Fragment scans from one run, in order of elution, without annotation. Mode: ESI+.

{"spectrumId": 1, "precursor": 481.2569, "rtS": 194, "Mz": [124.8411,131.0610,239.1302,251.1305,269.1321,373.1218,415.0867,467.6815,481.2622], "height": [6,6,4,5,6,5,6,5,100]}

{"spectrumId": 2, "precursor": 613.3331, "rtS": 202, "Mz": [295.1185,392.4376,501.1628,610.4061,613.3399], "height": [9,10,9,7,100]}

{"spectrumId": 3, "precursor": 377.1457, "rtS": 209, "Mz": [173.0568,175.0701,181.0818,188.0723,202.0863,204.1044,244.1159,374.2434,375.1268,377.1484], "height": [11,17,17,28,22,12,19,9,12,100]}

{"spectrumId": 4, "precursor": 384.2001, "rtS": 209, "Mz": [155.0980,156.1436,161.0971,177.1104,178.1206,183.1477,202.0706,205.1302,382.1476,384.1992], "height": [7,14,7,9,31,35,7,100,9,24]}

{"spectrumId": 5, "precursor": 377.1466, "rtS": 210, "Mz": [156.1377,161.1071,174.0685,176.0724,181.0817,188.0705,190.0847,202.0846,228.1327,377.1489], "height": [12,8,18,12,13,10,10,14,9,100]}

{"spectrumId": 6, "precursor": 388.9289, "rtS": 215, "Mz": [178.1199,205.1312,206.1333,207.1386,223.1455,291.1311,371.9093,373.9063,375.9009,388.9310], "height": [11,100,16,5,5,5,5,7,5,19]}

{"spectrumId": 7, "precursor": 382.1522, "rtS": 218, "Mz": [137.0593,156.1386,157.1381,182.0505,183.1481,184.1526,197.0827,248.0969,266.1066,318.1805], "height": [7,29,9,15,100,7,8,9,9,9]}

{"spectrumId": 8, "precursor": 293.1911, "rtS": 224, "Mz": [156.1378,194.0851,202.1281,211.1271,212.0966,220.1334,230.1062,248.1173,280.1877,293.1941], "height": [27,49,44,100,63,34,69,35,29,75]}

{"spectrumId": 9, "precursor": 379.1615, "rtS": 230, "Mz": [156.1341,176.0702,183.1490,202.0894,230.1009,231.1122,232.1134,331.1927,377.1949,379.1643], "height": [10,21,11,10,12,49,12,10,9,100]}

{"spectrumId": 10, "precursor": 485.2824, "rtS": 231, "Mz": [179.0762,291.1516,307.1582,337.2550,352.2189,412.2787,430.2888,431.2896,448.3081,466.3211], "height": [60,54,75,91,56,100,96,67,62,90]}

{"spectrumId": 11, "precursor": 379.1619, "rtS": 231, "Mz": [149.0598,176.0715,177.0706,183.1467,202.0872,229.0970,230.1041,231.1133,232.1140,379.1644], "height": [11,35,6,6,6,6,12,54,13,100]}

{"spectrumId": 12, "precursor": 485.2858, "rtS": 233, "Mz": [295.2312,319.2363,337.2566,338.2529,412.2839,430.3013,431.2986,466.3123,470.2820,485.2852], "height": [36,48,39,43,55,41,55,60,50,100]}

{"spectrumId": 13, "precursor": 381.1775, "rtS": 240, "Mz": [97.0786,135.0445,178.0859,179.0957,233.1277,245.1272,379.1639,379.2004,379.2322,381.1815], "height": [8,6,12,5,25,22,5,6,4,100]}

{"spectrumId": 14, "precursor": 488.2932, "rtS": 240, "Mz": [171.1235,412.2847,413.2666,414.2822,430.2927,470.2876,471.2935,485.7887,486.2911,488.2979], "height": [4,8,5,5,7,5,6,5,13,100]}

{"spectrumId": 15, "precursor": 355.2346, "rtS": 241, "Mz": [121.0644,122.0677,164.1070,240.1093,259.0829,326.1586,330.0637,353.1482,353.2339,355.2375], "height": [24,9,12,10,12,9,9,12,12,100]}

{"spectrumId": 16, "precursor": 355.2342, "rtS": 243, "Mz": [121.0654,147.0807,164.1044,262.1675,270.0924,340.1849,353.1187,353.1926,353.2328,355.2377], "height": [32,15,12,10,8,10,11,11,21,100]}

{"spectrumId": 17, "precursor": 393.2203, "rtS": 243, "Mz": [149.0249,155.0808,177.0882,178.0885,207.0983,208.1010,283.1510,284.1527,359.2025,393.2201], "height": [10,11,100,37,48,20,61,15,11,16]}

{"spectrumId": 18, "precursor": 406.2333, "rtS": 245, "Mz": [137.0931,176.0694,206.0806,215.1421,231.1123,257.1294,261.1226,309.2120,372.2300,390.2474], "height": [47,100,35,55,81,54,62,46,39,59]}

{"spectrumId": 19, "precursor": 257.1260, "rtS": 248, "Mz": [183.0883,199.0845,212.1020,214.1126,227.0809,228.0892,229.1334,240.0983,242.1034,257.1267], "height": [14,15,17,15,19,22,28,15,36,100]}

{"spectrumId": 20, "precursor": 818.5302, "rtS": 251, "Mz": [337.2502,353.2276,412.2835,430.2932,448.3051,466.3117,467.3171,488.2963,489.3001,490.2996], "height": [6,8,10,10,7,17,7,100,25,8]}

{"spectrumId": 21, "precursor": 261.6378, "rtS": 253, "Mz": [105.0658,143.0917,201.0933,208.9700,225.1443,233.1322,237.1047,238.0642,244.1696,253.1365], "height": [87,100,69,93,67,74,95,93,82,69]}

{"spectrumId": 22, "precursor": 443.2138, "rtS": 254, "Mz": [111.0905,165.0545,166.0564,195.0667,208.0959,261.1140,275.1391,277.1526,441.2007,443.2161], "height": [10,91,14,21,20,10,11,15,55,100]}

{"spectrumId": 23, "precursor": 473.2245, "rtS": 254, "Mz": [157.1030,165.0534,195.0642,196.0646,222.1143,227.1304,307.1688,442.2242,470.2511,473.2259], "height": [15,13,37,11,9,7,11,7,9,100]}

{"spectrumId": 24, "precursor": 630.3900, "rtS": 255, "Mz": [111.0807,137.0934,199.1427,270.1775,377.2261,539.3395,563.3450,600.4440,614.8846,630.3946], "height": [47,47,47,100,52,52,51,53,50,66]}

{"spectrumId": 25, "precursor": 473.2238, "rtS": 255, "Mz": [137.0580,165.0542,195.0652,196.0693,221.0739,238.1055,277.1559,307.1654,471.2736,473.2275], "height": [8,33,95,8,7,8,7,10,7,100]}

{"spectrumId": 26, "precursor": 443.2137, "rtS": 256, "Mz": [161.0558,165.0549,195.0675,208.1001,262.1264,263.1386,267.1006,440.2052,441.2078,443.2163], "height": [10,26,12,13,10,11,11,10,26,100]}

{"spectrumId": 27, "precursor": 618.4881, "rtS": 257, "Mz": [111.0804,131.0869,305.2169,323.2445,355.2590,387.2870,586.4664,587.4672,601.3784,618.4908], "height": [13,15,13,14,19,13,31,18,18,100]}

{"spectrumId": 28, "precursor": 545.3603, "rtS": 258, "Mz": [186.1112,196.1319,281.1132,398.2599,412.2833,413.2887,423.2423,542.3822,543.3417,545.3643], "height": [25,12,11,11,28,11,12,11,24,100]}

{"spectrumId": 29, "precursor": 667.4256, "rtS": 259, "Mz": [100.1108,284.1920,309.1825,343.2216,438.2940,513.3481,513.8433,514.3444,664.4136,665.4546], "height": [37,30,22,26,24,100,41,25,27,24]}

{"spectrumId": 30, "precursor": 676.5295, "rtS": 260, "Mz": [111.0785,137.0961,138.1259,145.0998,169.1171,349.2563,541.4039,644.5105,645.5120,676.5329], "height": [12,27,22,26,12,11,12,25,21,100]}

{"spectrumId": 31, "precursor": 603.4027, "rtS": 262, "Mz": [105.0686,150.0596,156.1376,216.1346,253.1385,300.1344,362.1407,371.1613,601.3831,603.4069], "height": [5,4,5,4,4,4,4,4,11,100]}

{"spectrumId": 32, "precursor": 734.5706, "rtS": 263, "Mz": [131.0802,137.0955,163.1131,201.1188,203.1453,549.2256,670.5290,702.5384,703.5601,734.5781], "height": [11,22,12,10,17,12,12,14,17,100]}

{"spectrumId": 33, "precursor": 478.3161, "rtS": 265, "Mz": [159.1126,283.1709,291.1854,424.7424,425.2441,426.2965,435.2656,475.3024,476.3001,478.3218], "height": [14,10,10,19,12,14,16,10,12,100]}

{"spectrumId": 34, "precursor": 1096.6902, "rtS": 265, "Mz": [285.1807,296.2060,398.2593,565.3696,586.3499,694.4594,703.6036,786.5106,1075.7296,1096.6968], "height": [3,3,6,3,3,3,3,4,4,100]}

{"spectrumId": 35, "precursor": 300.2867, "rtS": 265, "Mz": [105.0739,201.0936,212.1390,235.1519,238.1535,248.1451,265.1656,278.1499,283.2440,300.2864], "height": [7,10,9,6,9,8,13,11,6,100]}

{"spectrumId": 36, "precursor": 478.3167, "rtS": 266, "Mz": [173.1007,176.1367,185.0549,261.1467,291.1651,300.2863,424.7349,434.2588,476.2997,478.3182], "height": [8,8,9,8,8,8,12,12,12,100]}

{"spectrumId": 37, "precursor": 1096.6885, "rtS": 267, "Mz": [399.2571,415.2644,565.3542,581.3649,656.8481,664.2700,699.4433,838.3329,1075.7107,1096.6948], "height": [2,2,2,2,2,2,2,2,3,100]}

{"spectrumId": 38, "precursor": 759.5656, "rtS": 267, "Mz": [137.0943,221.1533,599.4406,631.4728,695.5178,696.5194,727.5430,728.5491,729.5562,730.5572], "height": [27,19,20,16,49,19,100,37,28,27]}

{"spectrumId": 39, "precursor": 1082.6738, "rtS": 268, "Mz": [296.1991,395.2786,398.2677,404.2571,412.2864,494.4845,564.3623,583.3841,1080.6471,1082.6843], "height": [3,5,4,3,4,3,3,3,4,100]}

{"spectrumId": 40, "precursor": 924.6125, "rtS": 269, "Mz": [186.1113,398.2637,399.2680,413.2738,414.2827,511.3483,526.3618,693.4578,922.0095,923.0223], "height": [34,91,45,73,22,15,40,21,100,20]}

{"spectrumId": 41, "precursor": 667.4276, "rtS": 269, "Mz": [100.1104,132.1025,268.1741,309.1839,311.1948,325.7065,438.2934,513.3456,513.8468,514.3415], "height": [15,21,14,15,17,13,14,100,43,15]}

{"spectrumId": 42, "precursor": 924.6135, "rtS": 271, "Mz": [183.1152,186.1120,398.2650,399.2625,413.2769,414.2766,526.3602,693.4561,922.0099,923.0163], "height": [19,35,72,21,78,43,27,35,100,42]}

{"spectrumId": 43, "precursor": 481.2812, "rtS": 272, "Mz": [100.1115,158.1183,199.1427,309.1554,424.7430,425.2413,478.3185,479.2442,479.3253,481.2857], "height": [12,13,12,11,34,16,100,13,89,44]}

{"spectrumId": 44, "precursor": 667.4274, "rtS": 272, "Mz": [100.1117,199.1440,309.1811,311.1992,398.2655,513.3451,513.8481,514.3533,664.4069,664.9082], "height": [24,21,28,18,29,100,57,20,37,20]}

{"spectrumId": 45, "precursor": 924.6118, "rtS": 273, "Mz": [186.1110,201.1208,296.1995,398.2650,399.2697,413.2747,526.3606,693.4534,922.0108,923.0106], "height": [53,14,17,100,27,51,23,21,92,34]}

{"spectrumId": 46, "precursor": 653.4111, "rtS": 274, "Mz": [100.1121,281.1522,284.1911,311.1949,325.7086,326.2110,343.2232,513.3470,513.8483,514.3491], "height": [39,22,26,39,49,26,26,100,64,29]}

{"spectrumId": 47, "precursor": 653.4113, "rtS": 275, "Mz": [100.1117,284.1927,311.1979,325.7101,326.2080,398.2649,438.2968,513.3475,513.8480,514.3514], "height": [33,15,17,18,15,16,16,100,62,19]}

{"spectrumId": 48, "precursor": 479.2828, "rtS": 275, "Mz": [93.0721,212.1275,318.0636,318.2161,325.1865,424.7399,435.2559,436.2603,449.2797,477.2929], "height": [36,35,33,34,34,45,53,32,100,55]}

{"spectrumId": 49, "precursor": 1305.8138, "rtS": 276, "Mz": [228.1603,311.1973,343.2234,438.2943,439.2998,535.3475,536.3495,541.3596,567.3732,1305.8324], "height": [17,22,50,100,24,37,21,16,24,31]}

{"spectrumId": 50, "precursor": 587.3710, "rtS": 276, "Mz": [137.0919,184.0970,227.1457,397.2671,435.2535,510.3095,572.2740,585.2618,585.3953,587.3729], "height": [14,9,14,9,13,10,9,19,13,100]}

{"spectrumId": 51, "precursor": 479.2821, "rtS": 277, "Mz": [158.1222,227.1246,278.1301,417.7286,421.1460,424.7416,425.2457,434.2566,448.2619,477.3401], "height": [27,30,25,27,25,100,29,57,29,29]}

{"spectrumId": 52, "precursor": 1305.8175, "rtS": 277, "Mz": [100.1108,343.2224,438.2964,509.3344,535.3520,536.3518,541.3562,567.3729,796.5320,1305.8302], "height": [18,36,100,17,51,36,26,48,17,42]}

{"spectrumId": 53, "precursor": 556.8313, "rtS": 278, "Mz": [186.1108,196.1323,267.1708,352.2166,401.7393,450.8033,451.3069,471.7869,554.2435,556.8359], "height": [12,12,7,7,5,10,5,5,5,100]}

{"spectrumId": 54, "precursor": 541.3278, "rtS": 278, "Mz": [186.1120,187.1148,211.1442,282.1823,296.1940,297.1988,398.2663,399.2662,508.3488,509.3504], "height": [70,23,31,17,33,19,100,40,21,22]}

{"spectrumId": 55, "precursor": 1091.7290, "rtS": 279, "Mz": [186.1124,285.1773,398.2661,399.2684,564.3749,578.3843,580.3826,693.4514,1074.7090,1075.7195], "height": [21,15,100,16,39,15,17,20,26,22]}

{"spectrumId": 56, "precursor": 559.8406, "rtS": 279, "Mz": [158.1229,186.1101,196.1329,351.7197,401.7411,450.8074,556.8344,557.3419,557.8339,559.8406], "height": [7,12,16,7,7,8,100,64,33,23]}

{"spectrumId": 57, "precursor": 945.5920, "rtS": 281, "Mz": [398.2578,533.3318,715.4189,832.5148,833.5154,834.5223,945.5989], "height": [5,3,4,100,57,16,97]}

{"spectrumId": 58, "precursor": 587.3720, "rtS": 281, "Mz": [289.1898,329.1898,333.8358,401.3401,444.9283,450.2992,478.2126,585.2642,585.3873,587.3741], "height": [5,6,6,7,5,6,5,10,6,100]}

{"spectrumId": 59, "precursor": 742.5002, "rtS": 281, "Mz": [137.0927,159.1014,215.1430,440.2547,466.2197,472.2814,624.8252,712.5233,740.4795,742.5067], "height": [16,12,11,8,8,9,8,9,10,100]}

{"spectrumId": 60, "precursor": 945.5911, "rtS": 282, "Mz": [398.2650,399.2694,413.2741,648.3994,716.4487,733.4457,832.5153,833.5203,834.5226,945.5988], "height": [3,3,3,3,3,3,81,29,13,100]}

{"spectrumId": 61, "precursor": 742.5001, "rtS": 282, "Mz": [242.1479,328.1915,481.2892,556.8420,567.3414,609.1856,693.4224,711.5103,740.4865,742.5104], "height": [7,7,9,11,7,7,8,12,11,100]}

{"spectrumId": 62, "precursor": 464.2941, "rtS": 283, "Mz": [132.1020,139.0761,158.1195,186.1120,227.1712,231.1675,282.1773,296.1944,398.2634,399.2640], "height": [16,13,17,100,12,21,12,22,58,22]}

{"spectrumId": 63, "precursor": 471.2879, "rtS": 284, "Mz": [131.0860,144.0952,153.0664,186.1111,187.1168,245.1902,322.1737,358.7080,468.2921,471.2921], "height": [11,9,8,23,9,9,8,7,8,100]}

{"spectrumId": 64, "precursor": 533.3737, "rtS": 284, "Mz": [158.1176,186.1125,282.1797,383.3330,384.2468,384.3329,398.2637,401.3417,402.3424,508.3427], "height": [26,100,23,30,26,18,80,88,28,30]}

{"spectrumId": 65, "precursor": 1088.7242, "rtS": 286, "Mz": [186.1134,398.2635,399.2660,412.2785,564.3746,1074.7108,1075.7201,1083.6787,1084.6858,1085.6926], "height": [19,100,33,16,24,32,16,20,37,24]}

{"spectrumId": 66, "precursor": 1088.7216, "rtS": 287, "Mz": [186.1135,398.2650,399.2691,564.3761,578.3877,693.4527,1074.7126,1083.6854,1084.6886,1085.6943], "height": [30,100,40,33,26,15,29,39,32,29]}

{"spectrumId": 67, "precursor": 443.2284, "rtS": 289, "Mz": [100.1115,119.0846,142.0920,192.1312,267.1062,292.1398,308.7333,399.1711,414.2440,443.2319], "height": [8,7,7,7,7,7,8,12,11,100]}

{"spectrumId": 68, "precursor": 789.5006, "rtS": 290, "Mz": [142.0855,157.0949,209.1314,241.1493,576.3143,662.4062,663.4055,755.5350,756.5499,789.5045], "height": [22,13,11,10,12,52,31,26,13,100]}

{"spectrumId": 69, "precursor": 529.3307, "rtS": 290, "Mz": [158.1174,183.1123,186.1138,282.1782,384.2498,395.2667,398.2631,494.3307,526.3392,529.3362], "height": [20,19,100,43,27,19,44,26,21,63]}

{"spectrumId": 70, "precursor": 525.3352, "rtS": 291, "Mz": [181.1048,183.1213,186.1072,244.2603,312.0556,348.2851,402.2380,475.3388,522.6854,525.3409], "height": [7,6,6,6,7,7,7,6,8,100]}

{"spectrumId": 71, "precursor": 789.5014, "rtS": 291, "Mz": [117.0706,142.0856,519.3395,662.4064,663.4164,664.4285,723.5049,755.5391,756.5465,789.5090], "height": [10,12,8,56,22,14,9,20,10,100]}

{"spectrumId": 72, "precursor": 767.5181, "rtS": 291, "Mz": [146.1199,186.1134,243.1710,300.1972,412.2786,413.2804,525.3667,526.3720,556.8216,557.3295], "height": [11,50,52,13,100,36,18,22,13,14]}

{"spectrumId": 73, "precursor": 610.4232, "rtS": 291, "Mz": [131.0839,184.0987,333.2590,434.3002,443.8434,579.2213,581.2292,598.8192,608.4139,610.4293], "height": [9,8,8,9,8,8,8,7,38,100]}

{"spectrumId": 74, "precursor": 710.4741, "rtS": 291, "Mz": [111.0788,159.1118,186.1111,268.1919,359.1621,381.2701,465.2722,678.4455,692.4616,710.4830], "height": [7,7,6,8,6,9,6,8,6,100]}

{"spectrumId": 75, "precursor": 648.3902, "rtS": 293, "Mz": [100.1105,343.2227,593.3852,628.9015,629.4040,644.4141,644.9126,645.4176,645.9095,648.3953], "height": [46,29,37,30,28,28,57,100,32,32]}

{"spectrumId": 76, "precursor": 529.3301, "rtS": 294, "Mz": [158.1156,183.1110,186.1115,197.1276,213.1577,282.1796,395.2617,398.2646,494.3323,529.3348], "height": [17,11,31,7,7,12,9,16,7,100]}

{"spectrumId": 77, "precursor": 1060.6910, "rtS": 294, "Mz": [186.1117,282.1802,384.2475,398.2645,399.2689,564.3737,565.3792,663.4431,679.4394,1060.7026], "height": [31,21,39,100,21,54,16,17,26,20]}

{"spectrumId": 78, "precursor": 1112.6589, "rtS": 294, "Mz": [186.1330,221.0834,283.2036,398.2578,556.8349,557.3513,563.3798,564.3765,1110.7164,1112.6677], "height": [4,5,5,4,6,5,5,4,64,100]}

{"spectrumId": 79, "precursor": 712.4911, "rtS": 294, "Mz": [169.1233,186.1125,195.1337,197.1308,317.1130,666.4488,709.3751,709.4457,710.4779,712.4978], "height": [10,6,13,7,6,6,9,10,15,100]}

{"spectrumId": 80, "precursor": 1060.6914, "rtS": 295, "Mz": [186.1129,285.1804,384.2469,398.2650,399.2670,564.3748,565.3790,663.4408,679.4351,1060.6973], "height": [28,16,22,100,19,47,21,25,30,19]}

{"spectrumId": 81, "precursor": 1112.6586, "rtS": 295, "Mz": [186.1152,396.2559,398.2577,412.2836,563.3849,564.3596,578.3916,1110.6050,1110.7181,1112.6655], "height": [4,4,4,5,5,6,7,6,68,100]}

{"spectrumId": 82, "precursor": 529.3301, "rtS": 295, "Mz": [114.0543,158.1192,169.1362,186.1122,187.1207,282.1773,398.2661,399.2706,494.3316,529.3338], "height": [18,25,24,74,22,46,57,21,33,100]}

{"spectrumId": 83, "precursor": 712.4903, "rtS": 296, "Mz": [268.1908,335.1448,360.1944,571.3682,576.3032,586.3968,709.4784,710.4169,710.4795,712.4955], "height": [17,9,9,13,9,9,11,11,58,100]}

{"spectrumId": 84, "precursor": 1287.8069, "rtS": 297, "Mz": [100.1115,308.1960,311.1960,343.2216,438.2940,535.3474,536.3492,567.3740,568.3805,1287.8147], "height": [28,46,32,53,88,100,36,55,24,73]}

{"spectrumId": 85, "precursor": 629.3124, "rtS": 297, "Mz": [95.0848,105.0662,239.1803,267.1752,328.1128,413.1288,507.2498,611.3066,612.3059,629.3198], "height": [12,15,15,15,11,11,11,61,31,100]}

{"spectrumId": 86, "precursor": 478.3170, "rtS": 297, "Mz": [100.1127,186.1145,187.1113,299.6868,332.1772,334.2721,338.2400,358.2762,434.2589,478.3210], "height": [7,12,10,8,7,17,12,8,14,100]}

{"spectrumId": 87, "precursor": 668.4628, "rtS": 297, "Mz": [100.1116,309.1795,325.7099,343.2204,398.2646,513.3461,513.8454,567.3719,666.4589,668.4666], "height": [36,35,18,29,19,58,37,21,26,100]}

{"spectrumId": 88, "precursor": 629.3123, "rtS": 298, "Mz": [100.1149,230.1168,244.2066,267.1741,268.1794,578.8661,611.3061,612.3054,613.2808,629.3188], "height": [26,13,27,14,15,25,54,30,15,100]}

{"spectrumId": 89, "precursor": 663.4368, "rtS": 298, "Mz": [100.1113,132.1014,311.1945,459.3139,506.3404,506.8435,513.3451,513.8491,514.3512,567.3769], "height": [58,26,40,28,32,37,100,65,26,26]}

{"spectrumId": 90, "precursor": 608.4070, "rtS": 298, "Mz": [145.0998,165.0876,325.2186,398.8941,401.2598,426.1608,508.3302,579.4031,605.4088,608.4122], "height": [10,11,9,9,11,9,9,10,14,100]}

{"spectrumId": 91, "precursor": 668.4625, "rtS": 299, "Mz": [100.1116,177.0881,343.2247,438.2944,440.7904,441.3007,513.3496,513.8456,666.4507,668.4705], "height": [50,15,36,22,18,15,35,22,29,100]}

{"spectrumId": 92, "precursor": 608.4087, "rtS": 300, "Mz": [196.1355,238.1321,260.1771,381.2466,544.2969,574.0023,577.3778,578.3984,605.4247,608.4133], "height": [9,7,8,9,9,8,9,9,8,100]}

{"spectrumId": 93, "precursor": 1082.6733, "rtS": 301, "Mz": [186.1133,398.2650,399.2685,412.2782,564.3719,578.3933,677.4560,735.5023,919.6347,1082.6809], "height": [5,17,7,8,4,6,4,6,3,100]}

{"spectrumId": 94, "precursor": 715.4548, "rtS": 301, "Mz": [542.6183,557.3568,560.3564,571.3797,572.3990,683.4326,712.4193,712.4985,713.4812,715.4578], "height": [6,7,6,8,10,9,8,33,64,100]}

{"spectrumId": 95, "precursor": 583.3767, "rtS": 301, "Mz": [129.0711,143.0689,169.0856,221.1222,311.1855,341.2070,342.2087,373.2378,567.2567,583.3809], "height": [14,16,16,13,13,20,16,14,15,100]}

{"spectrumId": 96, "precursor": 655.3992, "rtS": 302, "Mz": [100.1123,343.2239,499.3320,506.3392,506.8403,513.3494,567.3764,596.8622,653.4359,655.4059], "height": [60,33,29,41,33,22,24,24,17,100]}

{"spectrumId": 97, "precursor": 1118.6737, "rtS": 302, "Mz": [186.1076,283.2027,299.1913,412.2816,1113.6636,1114.6823,1115.6672,1116.6642,1116.7693,1118.6780], "height": [9,9,11,26,31,19,13,14,14,100]}

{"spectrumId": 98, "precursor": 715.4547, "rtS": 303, "Mz": [464.3048,500.3313,557.3616,575.8158,681.4184,712.4409,712.4868,713.3066,713.4792,715.4585], "height": [7,10,8,7,8,11,14,8,100,64]}

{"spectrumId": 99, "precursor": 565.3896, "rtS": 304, "Mz": [137.0971,143.0696,169.0853,195.1004,231.1381,309.1826,341.2103,373.2387,481.2682,563.8428], "height": [32,100,37,51,38,32,40,76,27,52]}

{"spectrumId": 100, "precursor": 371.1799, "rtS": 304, "Mz": [120.0872,127.0439,142.0802,147.1287,169.0925,227.1245,268.2647,276.2162,338.2068,371.1820], "height": [8,6,7,8,7,7,12,7,8,100]}

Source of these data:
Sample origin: Cyanobacteria
Mass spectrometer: maXis
Preparation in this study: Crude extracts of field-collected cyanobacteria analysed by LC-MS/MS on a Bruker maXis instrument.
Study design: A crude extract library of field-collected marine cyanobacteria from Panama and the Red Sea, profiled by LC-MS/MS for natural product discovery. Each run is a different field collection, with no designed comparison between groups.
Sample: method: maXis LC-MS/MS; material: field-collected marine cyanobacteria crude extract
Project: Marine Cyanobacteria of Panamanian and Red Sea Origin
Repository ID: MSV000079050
